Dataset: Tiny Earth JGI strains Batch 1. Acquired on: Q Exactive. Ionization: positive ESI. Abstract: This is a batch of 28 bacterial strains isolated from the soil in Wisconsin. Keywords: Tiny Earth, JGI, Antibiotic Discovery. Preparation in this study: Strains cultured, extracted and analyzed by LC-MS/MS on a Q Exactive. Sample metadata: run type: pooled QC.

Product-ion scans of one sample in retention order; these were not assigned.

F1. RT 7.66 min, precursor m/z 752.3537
[245.172,25]|[244.169,204]|[229.158,31]|[226.158,57]|[217.136,108]|[169.111,21]|[167.084,29]|[147.115,84]|[130.088,37]|[129.104,110]|[120.083,34]|[86.098,30]|[84.082,128]|[71.070,49]|[70.067,999]

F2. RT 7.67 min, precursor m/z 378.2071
[360.196,27]|[244.169,45]|[230.161,26]|[230.117,24]|[229.158,225]|[217.137,35]|[215.142,20]|[214.133,31]|[197.106,31]|[183.152,28]|[169.111,35]|[157.111,22]|[155.084,36]|[129.104,32]|[127.089,30]|[120.083,76]|[116.073,45]|[112.089,24]|[110.073,24]|[86.098,107]|[84.083,40]|[84.046,23]|[72.082,75]|[71.070,45]|[70.067,999]

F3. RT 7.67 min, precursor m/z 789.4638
[245.172,20]|[244.169,182]|[226.158,50]|[217.136,97]|[167.084,36]|[147.115,83]|[130.088,39]|[129.104,101]|[120.083,30]|[86.098,34]|[84.082,130]|[71.070,46]|[70.067,999]

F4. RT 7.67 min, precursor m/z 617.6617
[244.169,151]|[229.158,40]|[226.158,40]|[217.137,70]|[183.152,24]|[147.115,42]|[129.104,77]|[120.083,52]|[110.073,33]|[101.073,27]|[86.098,83]|[84.083,117]|[84.046,36]|[72.082,61]|[71.070,46]|[70.067,999]

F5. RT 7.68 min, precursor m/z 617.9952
[344.185,24]|[340.136,28]|[245.172,31]|[245.132,27]|[244.169,267]|[244.133,22]|[229.158,79]|[226.158,76]|[226.122,22]|[217.136,128]|[212.106,23]|[183.152,45]|[155.084,25]|[147.115,73]|[136.078,27]|[129.104,113]|[120.083,73]|[116.072,24]|[115.088,23]|[110.073,42]|[101.073,33]|[98.062,22]|[86.098,84]|[84.082,104]|[84.046,35]|[72.082,63]|[71.070,45]|[70.067,999]

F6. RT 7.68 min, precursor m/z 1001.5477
[884.468,142]|[731.374,104]|[730.371,267]|[710.365,101]|[686.410,146]|[516.293,95]|[428.221,146]|[337.229,81]|[240.138,114]|[229.158,160]|[229.104,249]|[226.122,124]|[222.127,94]|[217.138,102]|[201.109,234]|[183.152,116]|[181.100,83]|[169.137,93]|[155.084,113]|[153.105,220]|[136.078,117]|[129.105,216]|[120.083,112]|[110.073,92]|[104.055,88]|[86.098,257]|[84.083,302]|[70.067,999]

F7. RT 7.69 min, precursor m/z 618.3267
[344.185,23]|[245.132,22]|[244.169,163]|[229.158,84]|[226.158,43]|[226.122,25]|[217.137,86]|[212.106,27]|[211.147,21]|[183.152,49]|[155.084,28]|[147.115,48]|[136.078,29]|[129.104,90]|[120.083,90]|[116.073,26]|[115.088,27]|[110.073,51]|[104.055,23]|[101.073,42]|[98.062,26]|[86.098,103]|[84.082,84]|[84.046,39]|[72.082,77]|[71.070,43]|[70.067,999]|[56.051,22]

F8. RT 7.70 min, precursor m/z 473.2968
[430.260,46]|[360.195,42]|[263.142,29]|[244.169,47]|[230.117,31]|[229.158,259]|[217.137,51]|[212.106,31]|[197.106,38]|[183.152,51]|[169.111,57]|[157.111,31]|[155.084,95]|[136.078,41]|[129.104,55]|[127.089,65]|[120.083,118]|[116.073,48]|[115.089,29]|[112.089,40]|[110.073,50]|[101.073,31]|[86.098,170]|[84.083,58]|[84.046,40]|[72.082,115]|[71.070,44]|[70.067,999]

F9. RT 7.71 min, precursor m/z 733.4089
[428.219,26]|[244.169,53]|[235.122,24]|[229.158,124]|[226.122,39]|[217.137,55]|[212.106,63]|[197.106,29]|[195.116,26]|[183.152,40]|[169.111,47]|[155.084,40]|[136.078,28]|[129.104,40]|[120.083,101]|[115.089,41]|[112.089,33]|[110.073,79]|[104.055,33]|[101.073,59]|[98.062,35]|[86.098,104]|[84.083,50]|[84.046,59]|[72.082,80]|[71.070,45]|[70.067,999]|[56.051,32]

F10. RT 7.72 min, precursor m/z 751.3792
[440.256,35]|[428.220,34]|[344.186,33]|[244.169,53]|[244.133,32]|[229.158,165]|[226.122,47]|[217.137,58]|[212.106,86]|[197.106,30]|[183.152,51]|[169.111,50]|[155.084,46]|[136.078,39]|[129.104,49]|[120.083,112]|[115.089,47]|[112.089,38]|[110.073,76]|[104.055,34]|[101.073,60]|[98.062,32]|[86.098,129]|[84.083,51]|[84.046,54]|[72.082,84]|[71.070,45]|[70.067,999]

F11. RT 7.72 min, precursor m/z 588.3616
[360.195,43]|[263.142,42]|[244.132,27]|[229.158,203]|[226.122,27]|[217.136,34]|[212.106,42]|[211.147,23]|[195.115,22]|[183.152,54]|[155.084,69]|[136.078,31]|[129.104,33]|[127.088,66]|[120.083,125]|[116.072,26]|[115.088,27]|[110.073,54]|[104.055,28]|[101.073,34]|[98.062,36]|[86.098,125]|[84.082,42]|[84.046,42]|[72.082,97]|[71.070,44]|[70.067,999]|[56.051,25]

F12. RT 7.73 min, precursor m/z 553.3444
[360.196,44]|[263.142,41]|[244.132,33]|[230.117,31]|[229.158,232]|[226.122,33]|[217.136,35]|[215.142,34]|[212.106,43]|[211.147,29]|[183.152,57]|[155.084,80]|[136.078,47]|[129.104,41]|[127.089,73]|[120.083,134]|[116.072,40]|[115.088,29]|[110.073,57]|[104.055,39]|[101.073,36]|[98.062,31]|[86.098,147]|[84.082,44]|[84.046,42]|[72.082,115]|[71.070,45]|[70.067,999]

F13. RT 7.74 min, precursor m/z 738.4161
[428.219,43]|[331.165,30]|[269.110,30]|[244.132,32]|[235.122,42]|[229.158,134]|[226.122,63]|[217.137,35]|[212.106,72]|[195.116,43]|[183.152,44]|[181.100,31]|[169.111,33]|[155.084,40]|[136.078,33]|[120.083,157]|[115.088,62]|[110.073,122]|[104.055,54]|[101.073,71]|[98.062,49]|[86.098,112]|[84.083,29]|[84.046,73]|[72.082,129]|[71.070,46]|[70.067,999]|[56.051,44]

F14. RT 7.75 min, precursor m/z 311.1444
[244.132,31]|[230.161,38]|[230.117,53]|[229.158,340]|[217.137,25]|[215.142,37]|[214.133,30]|[183.152,32]|[155.084,37]|[136.078,25]|[129.104,31]|[120.083,87]|[118.088,22]|[116.073,155]|[110.073,28]|[86.098,158]|[84.083,22]|[84.046,21]|[72.082,110]|[71.070,45]|[70.067,999]

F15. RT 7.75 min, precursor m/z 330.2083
[326.211,22]|[244.132,26]|[230.161,33]|[230.116,40]|[229.158,302]|[217.136,22]|[215.142,31]|[214.133,21]|[183.152,28]|[155.084,40]|[136.078,25]|[129.104,29]|[127.088,24]|[120.083,94]|[116.072,126]|[110.073,31]|[104.055,20]|[86.098,157]|[84.082,25]|[84.046,23]|[72.082,113]|[71.070,44]|[70.067,999]

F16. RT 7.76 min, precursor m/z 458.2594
[458.258,51]|[430.263,55]|[428.220,75]|[360.197,106]|[263.143,57]|[244.133,51]|[230.162,37]|[230.117,57]|[229.158,363]|[226.122,42]|[217.137,51]|[215.143,53]|[211.148,45]|[183.152,68]|[155.084,130]|[136.078,48]|[129.105,53]|[127.089,80]|[120.083,167]|[116.073,77]|[110.073,68]|[104.055,51]|[86.098,179]|[84.083,42]|[84.046,38]|[72.083,136]|[71.070,43]|[70.067,999]

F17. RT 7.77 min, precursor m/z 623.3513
[360.195,34]|[263.142,36]|[244.132,29]|[229.158,56]|[226.122,33]|[217.137,25]|[211.147,26]|[195.116,26]|[183.152,53]|[155.084,31]|[136.078,31]|[129.104,30]|[127.089,22]|[126.057,21]|[120.083,133]|[116.073,26]|[115.089,37]|[110.073,80]|[104.055,44]|[101.073,45]|[98.062,49]|[86.098,121]|[84.083,37]|[84.046,53]|[72.082,137]|[71.070,45]|[70.067,999]|[56.051,37]

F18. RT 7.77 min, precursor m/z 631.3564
[428.218,40]|[360.196,38]|[263.142,43]|[244.132,38]|[229.158,78]|[226.122,47]|[217.137,33]|[211.147,31]|[195.116,34]|[183.152,62]|[155.084,36]|[136.078,34]|[129.104,37]|[127.089,24]|[120.083,159]|[116.073,30]|[115.089,46]|[110.073,90]|[104.055,52]|[101.073,54]|[98.062,50]|[86.098,115]|[84.083,39]|[84.046,55]|[72.082,138]|[71.070,45]|[70.067,999]|[56.051,38]

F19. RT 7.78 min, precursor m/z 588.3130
[360.196,37]|[263.142,44]|[244.132,33]|[229.158,165]|[226.122,36]|[217.137,29]|[211.147,25]|[195.116,26]|[183.152,58]|[155.084,66]|[136.078,31]|[129.104,29]|[127.089,67]|[120.083,142]|[116.073,25]|[115.089,28]|[110.073,61]|[104.055,31]|[101.073,32]|[98.062,42]|[86.098,99]|[84.083,35]|[84.046,47]|[72.082,113]|[71.070,45]|[70.067,999]|[56.051,32]

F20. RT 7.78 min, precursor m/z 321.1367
[244.132,29]|[230.161,34]|[230.117,51]|[229.158,312]|[217.137,26]|[215.142,38]|[214.133,21]|[183.152,27]|[155.084,42]|[136.078,24]|[129.104,29]|[127.089,21]|[120.083,90]|[118.088,22]|[116.073,158]|[110.073,30]|[104.055,21]|[86.098,159]|[84.083,31]|[84.046,23]|[72.082,125]|[71.070,43]|[70.067,999]

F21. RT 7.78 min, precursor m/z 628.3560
[428.219,36]|[360.196,38]|[263.142,45]|[244.132,46]|[229.158,72]|[227.106,26]|[226.122,53]|[217.136,36]|[211.147,35]|[195.116,38]|[183.152,74]|[155.084,40]|[136.078,37]|[129.104,36]|[120.083,147]|[116.072,28]|[115.088,41]|[110.073,89]|[104.055,50]|[101.073,50]|[98.062,49]|[86.098,114]|[84.082,40]|[84.046,58]|[72.082,138]|[71.070,44]|[70.067,999]|[56.051,38]

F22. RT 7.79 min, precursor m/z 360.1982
[360.195,68]|[341.185,25]|[326.211,21]|[263.142,20]|[244.132,31]|[230.161,31]|[230.117,48]|[229.158,286]|[217.136,27]|[215.142,35]|[183.152,35]|[155.084,54]|[136.078,30]|[129.104,36]|[127.089,32]|[120.083,106]|[116.072,130]|[110.073,38]|[104.055,23]|[86.098,161]|[84.082,37]|[84.046,28]|[72.082,129]|[71.070,44]|[70.067,999]

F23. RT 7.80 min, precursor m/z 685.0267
[428.218,42]|[341.186,31]|[269.110,35]|[244.132,55]|[235.122,40]|[229.158,49]|[226.122,65]|[217.136,37]|[211.147,34]|[195.116,46]|[183.152,71]|[155.084,42]|[147.078,30]|[136.078,30]|[129.104,29]|[120.083,190]|[115.088,57]|[110.073,122]|[104.055,64]|[101.073,68]|[98.062,53]|[86.098,95]|[84.082,33]|[84.046,76]|[72.082,124]|[71.070,45]|[70.067,999]|[56.051,52]

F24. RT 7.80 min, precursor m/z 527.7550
[360.195,27]|[341.185,23]|[263.142,27]|[244.132,35]|[230.116,31]|[229.158,196]|[226.122,29]|[217.136,35]|[215.142,25]|[183.152,53]|[155.084,64]|[136.078,40]|[129.104,32]|[127.088,67]|[120.083,120]|[116.072,40]|[115.088,24]|[110.073,57]|[104.055,28]|[101.073,26]|[98.062,30]|[86.098,129]|[84.082,43]|[84.046,45]|[72.082,117]|[71.070,43]|[70.067,999]|[56.051,29]

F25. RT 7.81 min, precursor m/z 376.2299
[360.195,55]|[341.185,33]|[244.132,32]|[230.161,30]|[230.117,45]|[229.158,290]|[226.122,20]|[217.136,25]|[215.142,32]|[183.152,30]|[155.084,56]|[136.078,28]|[129.104,44]|[127.089,34]|[120.083,120]|[116.073,108]|[115.089,21]|[110.073,44]|[104.055,26]|[86.098,192]|[84.083,52]|[84.046,37]|[72.082,153]|[71.070,43]|[70.067,999]|[56.051,22]

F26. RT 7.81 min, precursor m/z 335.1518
[244.132,29]|[230.161,32]|[230.117,51]|[229.158,318]|[217.137,22]|[215.142,36]|[183.152,28]|[155.084,49]|[136.078,25]|[129.104,45]|[127.089,27]|[120.083,113]|[118.088,23]|[116.073,144]|[110.073,40]|[106.052,22]|[104.055,30]|[102.057,23]|[86.098,226]|[84.083,50]|[84.046,36]|[72.082,160]|[71.070,43]|[70.067,999]

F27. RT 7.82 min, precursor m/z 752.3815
[428.219,48]|[344.186,33]|[269.110,43]|[244.132,49]|[235.122,40]|[229.158,55]|[227.106,37]|[226.122,72]|[217.137,36]|[199.111,30]|[195.116,45]|[183.152,50]|[181.100,31]|[136.078,30]|[126.057,30]|[120.083,173]|[115.089,64]|[110.073,124]|[104.055,63]|[101.073,73]|[98.062,51]|[86.098,82]|[84.083,32]|[84.046,77]|[72.082,119]|[71.070,45]|[70.067,999]|[56.051,50]

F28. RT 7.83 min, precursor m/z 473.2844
[428.218,47]|[360.196,59]|[341.186,44]|[263.142,39]|[244.132,56]|[230.161,39]|[230.116,70]|[229.158,348]|[226.121,47]|[217.136,47]|[215.142,41]|[211.147,38]|[183.152,68]|[155.084,111]|[136.078,51]|[129.104,61]|[127.088,77]|[120.083,163]|[116.072,69]|[110.073,64]|[104.055,42]|[101.073,33]|[86.098,195]|[84.082,61]|[84.046,51]|[72.082,144]|[71.070,46]|[70.067,999]

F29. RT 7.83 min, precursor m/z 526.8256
[341.186,24]|[263.142,28]|[244.132,43]|[230.161,26]|[230.117,40]|[229.158,231]|[226.122,36]|[217.136,39]|[215.142,29]|[183.152,57]|[155.084,76]|[136.078,42]|[129.104,39]|[127.089,79]|[120.083,142]|[116.073,45]|[115.088,28]|[110.073,62]|[104.055,31]|[101.073,27]|[98.062,31]|[86.098,130]|[84.082,44]|[84.046,42]|[72.082,112]|[71.070,44]|[70.067,999]|[56.051,28]

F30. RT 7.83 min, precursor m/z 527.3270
[341.184,21]|[244.132,25]|[230.116,24]|[229.158,144]|[226.122,22]|[217.136,23]|[183.152,38]|[155.084,55]|[136.078,32]|[129.104,28]|[127.089,62]|[120.083,118]|[116.073,37]|[115.089,23]|[110.073,56]|[104.055,26]|[101.073,24]|[98.062,26]|[86.098,123]|[84.083,41]|[84.046,42]|[72.082,110]|[71.070,44]|[70.067,999]|[56.051,29]
